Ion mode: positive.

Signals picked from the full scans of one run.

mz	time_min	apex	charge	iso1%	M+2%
142.991	14.23	1.7e1	-	-	-
641.115	14.23	1.3e1	-	-	-
100.956	14.23	7.1e0	-	-	-
469.113	14.23	6.1e0	-	-	-
1023.464	14.24	1.9e1	-	-	-
1021.451	14.24	1.8e1	-	-	-
286.916	14.24	1.2e1	-	-	-
965.546	14.25	4.3e1	-	-	-
617.432	14.25	1.7e1	-	-	-
137.963	14.25	1.2e1	-	-	-
968.545	14.25	9.3e0	-	-	-
101.508	14.26	1.2e1	-	-	-
128.953	14.26	8.1e0	-	-	-
540.203	14.27	4.7e1	-	-	-
1020.471	14.27	1.1e1	-	-	-
163.996	14.27	9.1e0	-	-	-
711.473	14.27	9.1e0	-	-	-
187.979	14.27	6.1e0	-	-	-
483.284	14.27	5.2e1	-	-	-
543.197	14.27	2.8e1	-	-	-
142.995	14.27	2.3e1	-	-	-
485.295	14.28	3.7e1	-	-	-
967.550	14.28	2.6e1	-	-	-
506.262	14.28	2.4e1	-	-	-
512.235	14.28	2.1e1	-	-	-
272.098	14.28	1.5e1	-	-	-
117.961	14.28	1.1e1	-	-	-
241.888	14.29	3.0e1	-	-	-
100.014	14.29	2.1e1	-	-	-
156.993	14.29	8.1e0	-	-	-
487.354	14.30	2.1e1	-	-	-
101.074	14.30	1.9e1	-	-	-
536.191	14.31	2.8e1	-	-	-
580.215	14.31	2.7e1	-	-	-
468.286	14.31	1.3e1	-	-	-
101.011	14.31	1.2e1	-	-	-
137.967	14.31	1.1e1	-	-	-
314.284	14.32	5.0e1	-	-	-
542.206	14.32	3.2e1	-	-	-
113.971	14.32	2.2e1	-	-	-
